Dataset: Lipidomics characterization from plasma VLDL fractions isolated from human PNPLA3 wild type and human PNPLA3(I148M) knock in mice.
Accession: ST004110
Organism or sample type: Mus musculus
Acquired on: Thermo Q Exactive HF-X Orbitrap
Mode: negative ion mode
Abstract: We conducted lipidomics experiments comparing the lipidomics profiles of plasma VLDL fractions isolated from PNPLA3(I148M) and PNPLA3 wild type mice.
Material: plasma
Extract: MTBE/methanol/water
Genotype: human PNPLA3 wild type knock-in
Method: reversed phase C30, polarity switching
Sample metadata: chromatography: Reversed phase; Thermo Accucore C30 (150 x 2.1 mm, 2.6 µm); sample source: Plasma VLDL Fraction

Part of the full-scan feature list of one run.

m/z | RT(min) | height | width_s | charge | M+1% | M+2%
249.002 | 25.56 | 1.7e5 | 9 | - | - | -
249.010 | 25.56 | 1.2e5 | 9 | - | - | -
213.911 | 25.56 | 9.2e4 | 19 | - | - | -
204.957 | 25.59 | 1.3e5 | 78 | - | - | -
288.937 | 25.60 | 2.1e5 | 13 | - | - | -
249.042 | 25.63 | 2.6e5 | 14 | - | - | -
233.126 | 25.65 | 1.2e5 | 24 | - | - | -
248.939 | 25.68 | 8.4e4 | 5 | - | - | -
249.006 | 25.74 | 1.4e5 | 18 | - | - | -
203.060 | 25.75 | 2.3e5 | 25 | - | - | -
248.945 | 25.75 | 1.4e5 | 10 | - | - | -
372.902 | 25.85 | 1.6e5 | 38 | - | - | -
502.860 | 25.85 | 8.1e4 | 30 | - | - | -
249.043 | 25.92 | 3.1e5 | 6 | - | - | -
390.871 | 25.94 | 3.1e5 | 7 | - | - | -
348.870 | 25.94 | 2.8e5 | 4 | - | - | -
365.885 | 25.94 | 2.7e5 | 5 | - | - | -
249.050 | 25.94 | 2.4e5 | 9 | - | - | -
229.937 | 25.94 | 2.4e5 | 6 | - | - | -
356.901 | 25.94 | 2.2e5 | 4 | - | - | -
285.909 | 25.94 | 1.7e5 | 6 | - | - | -
248.941 | 25.94 | 1.6e5 | 60 | - | - | -
249.002 | 25.94 | 1.3e5 | 29 | - | - | -
213.919 | 25.94 | 1.1e5 | 40 | - | - | -
239.903 | 25.94 | 9.2e4 | 13 | - | - | -
217.112 | 25.94 | 8.9e4 | 22 | - | - | -
440.890 | 25.99 | 1.2e5 | 35 | - | - | -
233.931 | 26.03 | 3.1e5 | 5 | - | - | -
348.870 | 26.03 | 2.0e5 | 5 | - | - | -
285.909 | 26.03 | 1.2e5 | 6 | - | - | -
249.050 | 26.13 | 2.4e5 | 14 | - | - | -
248.897 | 26.17 | 2.3e5 | 12 | - | - | -
248.949 | 26.39 | 9.7e4 | 26 | - | - | -
209.927 | 26.42 | 1.2e5 | 5 | - | - | -
248.898 | 26.57 | 2.4e5 | 6 | - | - | -
249.002 | 26.60 | 9.5e4 | 20 | - | - | -
215.868 | 26.65 | 2.5e5 | 5 | - | - | -
303.914 | 26.65 | 2.2e5 | 5 | - | - | -
227.894 | 26.65 | 1.5e5 | 5 | - | - | -
232.932 | 26.65 | 1.2e5 | 8 | - | - | -
209.927 | 26.65 | 8.5e4 | 10 | - | - | -
249.050 | 26.66 | 1.7e5 | 6 | - | - | -
222.878 | 26.81 | 2.6e5 | 4 | - | - | -
236.929 | 26.81 | 1.8e5 | 4 | - | - | -
219.878 | 26.81 | 1.6e5 | 4 | - | - | -
220.878 | 26.81 | 1.6e5 | 5 | - | - | -
221.879 | 26.81 | 8.6e4 | 6 | - | - | -
249.042 | 26.87 | 2.3e5 | 17 | - | - | -
236.930 | 26.92 | 2.0e5 | 4 | - | - | -
232.932 | 26.92 | 1.2e5 | 6 | - | - | -
248.850 | 26.92 | 1.1e5 | 5 | - | - | -
209.927 | 26.92 | 1.1e5 | 5 | - | - | -
248.905 | 26.99 | 2.1e5 | 10 | - | - | -
233.931 | 27.08 | 2.9e5 | 4 | - | - | -
236.930 | 27.08 | 2.0e5 | 4 | - | - | -
209.927 | 27.08 | 1.3e5 | 5 | - | - | -
248.905 | 27.22 | 2.1e5 | 14 | - | - | -
248.950 | 27.29 | 9.6e4 | 41 | - | - | -
257.909 | 27.31 | 9.5e4 | 70 | - | - | -
248.898 | 27.37 | 2.3e5 | 5 | - | - | -
224.884 | 27.37 | 8.3e4 | 6 | - | - | -
249.042 | 27.46 | 3.0e5 | 7 | - | - | -
236.930 | 27.47 | 1.9e5 | 6 | - | - | -
210.884 | 27.47 | 1.8e5 | 5 | - | - | -
248.850 | 27.47 | 1.7e5 | 4 | - | - | -
232.932 | 27.47 | 1.6e5 | 5 | - | - | -
246.853 | 27.47 | 1.5e5 | 5 | - | - | -
324.869 | 27.47 | 1.3e5 | 4 | - | - | -
250.981 | 27.47 | 1.2e5 | 6 | - | - | -
326.866 | 27.47 | 1.1e5 | 6 | - | - | -
237.931 | 27.47 | 1.0e5 | 5 | - | - | -
299.919 | 27.47 | 8.7e4 | 7 | - | - | -
224.880 | 27.47 | 8.6e4 | 11 | - | - | -
209.927 | 27.47 | 8.1e4 | 5 | - | - | -
248.730 | 27.56 | 8.7e4 | 27 | - | - | -
224.884 | 27.63 | 8.3e4 | 11 | - | - | -
222.878 | 27.66 | 1.5e5 | 4 | - | - | -
249.049 | 27.73 | 3.0e5 | 8 | - | - | -
248.905 | 27.86 | 2.7e5 | 8 | - | - | -
250.981 | 27.88 | 1.7e5 | 8 | - | - | -
246.853 | 27.88 | 1.6e5 | 5 | - | - | -
248.851 | 27.88 | 1.3e5 | 4 | - | - | -
224.885 | 27.92 | 8.2e4 | 19 | - | - | -
236.930 | 28.04 | 2.0e5 | 4 | - | - | -
209.927 | 28.04 | 1.7e5 | 8 | - | - | -
232.932 | 28.04 | 1.2e5 | 4 | - | - | -
248.730 | 28.10 | 9.5e4 | 7 | - | - | -
224.885 | 28.23 | 9.1e4 | 12 | - | - | -
248.945 | 28.26 | 1.6e5 | 26 | - | - | -
248.954 | 28.39 | 2.7e5 | 18 | - | - | -
224.881 | 28.39 | 1.1e5 | 49 | - | - | -
248.941 | 28.41 | 2.1e5 | 83 | - | - | -
250.981 | 28.42 | 8.4e4 | 41 | - | - | -
232.932 | 28.51 | 9.6e4 | 11 | - | - | -
303.914 | 28.53 | 3.1e5 | 5 | - | - | -
246.853 | 28.53 | 1.0e5 | 6 | - | - | -
326.866 | 28.53 | 9.1e4 | 12 | - | - | -
249.002 | 28.60 | 1.9e5 | 34 | - | - | -
248.954 | 28.69 | 2.5e5 | 5 | - | - | -
248.945 | 28.71 | 1.8e5 | 7 | - | - | -
232.932 | 28.87 | 2.9e5 | 4 | - | - | -
248.850 | 28.87 | 2.2e5 | 7 | - | - | -
324.869 | 28.87 | 1.1e5 | 5 | - | - | -
